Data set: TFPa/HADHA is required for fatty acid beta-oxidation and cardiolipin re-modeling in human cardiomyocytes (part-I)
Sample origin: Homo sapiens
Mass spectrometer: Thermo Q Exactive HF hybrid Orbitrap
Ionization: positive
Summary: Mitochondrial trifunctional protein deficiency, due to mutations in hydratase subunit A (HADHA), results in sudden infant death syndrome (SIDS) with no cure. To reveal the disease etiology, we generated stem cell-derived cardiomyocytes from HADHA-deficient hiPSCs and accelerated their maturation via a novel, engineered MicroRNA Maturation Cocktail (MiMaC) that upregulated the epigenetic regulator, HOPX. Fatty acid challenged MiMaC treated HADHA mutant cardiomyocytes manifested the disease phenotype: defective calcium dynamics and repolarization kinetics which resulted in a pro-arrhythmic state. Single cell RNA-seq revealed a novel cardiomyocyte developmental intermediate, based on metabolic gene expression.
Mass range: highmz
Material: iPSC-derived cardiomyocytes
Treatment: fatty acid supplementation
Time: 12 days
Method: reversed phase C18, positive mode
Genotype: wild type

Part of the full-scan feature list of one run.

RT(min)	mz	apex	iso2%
4.70	1877.844	4.1e4	-
4.70	1527.556	4.0e4	-
4.70	1983.807	3.7e4	-
4.70	1484.068	4.1e5	54
4.70	1518.072	3.2e5	-
4.70	1493.014	2.7e5	36
4.70	1468.033	2.6e5	-
4.70	1503.060	2.3e5	44
4.70	1551.059	1.8e5	-
4.70	1517.046	1.6e5	-
4.70	1529.078	1.6e5	-
4.70	1434.555	1.5e5	-
4.70	1491.005	1.4e5	-
4.70	1490.023	1.4e5	-
4.70	1568.066	1.4e5	-
4.70	1616.070	1.3e5	-
4.70	1541.046	1.3e5	-
4.70	1475.075	9.8e4	-
4.70	1463.543	9.0e4	-
4.70	1512.574	9.0e4	80
4.70	1918.834	8.6e4	-
4.70	1423.061	8.4e4	-
4.70	1500.088	8.4e4	-
4.70	1572.128	8.4e4	-
4.70	1570.036	7.3e4	-
4.70	1486.575	6.6e4	-
4.70	1541.545	6.2e4	-
4.70	1940.843	6.0e4	-
4.70	1472.575	5.7e4	-
4.70	1476.568	5.7e4	-
4.70	1612.015	5.6e4	-
4.70	1501.556	5.5e4	-
4.70	1910.840	5.4e4	-
4.70	1907.830	5.4e4	-
4.70	1432.574	5.3e4	-
4.70	1422.080	5.2e4	-
4.70	1619.001	5.0e4	-
4.70	1956.831	4.8e4	-
4.70	1547.580	4.8e4	-
4.70	1459.567	4.8e4	-
4.70	1899.833	4.7e4	-
4.70	1610.012	4.4e4	-
4.70	1601.548	4.3e4	-
4.70	1948.843	4.3e4	-
4.70	1533.025	4.2e4	-
4.70	1529.557	3.7e4	-
4.70	1921.825	3.6e4	-
4.70	1556.004	3.6e4	-
4.70	1599.557	3.5e4	-
4.70	1575.554	3.4e4	-
4.70	1619.102	1.3e5	68
4.70	1273.801	9.5e4	-
4.70	1536.564	6.2e4	-
4.70	1867.837	4.3e4	-
4.70	1604.006	4.2e4	-
4.70	1570.536	4.1e4	-
4.70	1923.832	3.9e4	-
4.70	1944.827	3.8e4	-
4.71	1457.104	3.2e5	63
4.71	1593.100	2.4e5	57
4.71	1233.784	1.4e5	-
4.71	1508.105	1.3e5	-
4.71	1565.545	6.7e4	-
4.71	1549.571	5.8e4	-
4.71	1927.838	5.6e4	-
4.71	1892.845	5.2e4	-
4.71	1256.771	4.2e4	-
4.71	1864.833	3.7e4	-
4.71	1413.166	2.3e5	-
4.71	1637.063	1.7e5	65
4.71	1615.070	1.5e5	-
4.71	1641.094	1.2e5	-
4.71	1663.081	1.2e5	-
4.71	1476.093	1.0e5	-
4.71	1511.557	8.3e4	-
4.71	1643.104	7.1e4	-
4.71	1367.060	6.8e4	-
4.71	1576.557	6.5e4	-
4.71	1552.560	5.4e4	-
4.71	1587.551	5.2e4	-
4.71	1951.809	5.0e4	-
4.71	1475.573	4.9e4	-
4.71	1425.060	4.0e4	-
4.71	1962.826	3.8e4	-
4.72	1577.065	2.3e5	52
4.72	1542.068	1.2e5	-
4.72	1645.006	1.1e5	-
4.72	1428.040	6.8e4	-
4.72	1396.307	6.2e4	-
4.72	1221.282	4.9e4	-
4.73	1581.027	9.6e4	89
4.73	1586.063	7.0e4	-
4.73	1604.082	6.3e4	-
4.73	1605.059	6.3e4	-
4.73	1633.055	5.7e4	-
4.73	1706.057	5.5e4	-
4.74	1751.128	3.9e5	-
4.74	1498.070	2.3e5	56
4.74	1773.111	1.7e5	-
4.74	1612.097	1.5e5	-
4.74	1601.068	1.2e5	-
4.74	1634.082	9.4e4	-
4.74	1439.825	7.8e4	-
4.74	1622.060	6.7e4	-
4.74	1670.049	6.6e4	-
4.74	1553.099	6.5e4	-
4.74	1729.034	5.7e4	-
4.74	1668.030	5.4e4	-
4.74	1654.084	4.1e4	-
4.74	1749.996	4.1e4	-
4.74	1674.527	3.9e4	-
4.74	1417.840	3.9e4	-
4.74	1674.349	3.5e4	-
4.74	1718.057	3.4e5	51
4.74	1691.126	2.1e5	-
4.74	1740.040	1.8e5	54
4.74	1648.084	1.3e5	-
4.74	1671.070	1.2e5	-
4.74	1560.058	1.1e5	-
4.74	1647.064	7.1e4	-
4.74	1743.035	6.1e4	-
4.74	1729.535	4.8e4	-
4.74	1706.549	4.3e4	-
4.74	1741.537	3.7e4	-
4.74	1704.550	3.6e4	-
4.75	1573.055	3.5e5	-
4.75	1205.750	1.3e5	34
4.75	1631.074	8.1e4	-
4.75	1597.048	7.9e4	-
4.75	1712.027	7.8e4	-
4.75	1718.554	7.7e4	-
4.75	1715.037	6.3e4	-
4.75	1300.292	5.9e4	-
4.75	1606.071	5.8e4	-
4.75	1282.786	5.4e4	-
4.75	1595.028	4.9e4	-
4.75	1737.019	4.6e4	-
4.75	1311.280	4.6e4	-
4.75	1231.770	4.6e4	-
4.75	1275.290	4.2e4	-
4.75	1572.043	3.6e4	-
4.75	1552.037	6.1e4	-
4.75	1285.787	3.5e4	-
4.76	1695.067	2.1e5	-
4.76	1575.062	1.8e5	-
4.76	1678.109	1.8e5	-
4.76	1591.063	1.2e5	-
4.76	1259.802	1.2e5	26
4.76	1559.052	1.2e5	-
4.76	1717.050	1.1e5	-
4.76	1629.091	9.3e4	-
4.76	1462.146	7.3e4	-
4.76	1633.082	7.2e4	-
4.76	1281.787	7.0e4	-
4.76	1588.106	6.6e4	-
4.76	1754.039	5.1e4	-
4.76	1736.020	4.5e4	-
4.76	1310.780	4.3e4	-
4.76	1705.540	4.0e4	-
4.76	1693.543	3.6e4	-
4.76	1703.544	3.5e4	-
4.76	1623.072	3.0e5	63
4.76	1509.128	1.2e5	-
4.76	1614.058	9.2e4	-
4.76	1722.081	8.5e4	-
4.76	1639.103	5.8e4	-
4.76	1743.565	5.0e4	-
4.76	1765.051	5.0e4	-
4.76	1754.549	4.1e4	-
4.76	1690.030	3.9e4	-
4.76	1299.284	3.8e4	-
4.76	1226.807	3.8e4	-
4.76	1728.540	3.7e4	-
4.76	1731.554	3.7e4	-
4.76	1768.068	2.5e5	50
4.76	1790.058	1.4e5	-
4.76	1767.055	7.8e4	-
4.76	1762.049	4.9e4	-
4.76	1336.289	4.6e4	-
4.76	1325.295	4.3e4	-
4.76	1789.049	4.1e4	-
4.76	1272.305	3.8e4	-
4.76	1756.567	3.8e4	-
4.77	1663.070	2.2e5	53
4.77	1840.069	2.0e5	-
4.77	1569.094	1.7e5	48
4.77	1745.079	1.6e5	-
4.77	1804.579	7.6e4	-
4.77	1658.073	6.5e4	-
4.77	1360.797	4.7e4	-
4.77	1349.808	4.3e4	-
4.78	1593.087	1.8e5	-
4.78	1807.596	7.5e4	-
4.78	1486.079	6.1e4	-
4.79	1468.109	2.8e5	-
4.79	1498.121	2.2e5	46
4.79	1522.119	2.0e5	-
4.79	1609.062	1.8e5	-
4.79	1741.131	1.7e5	-
4.79	1812.065	1.4e5	66
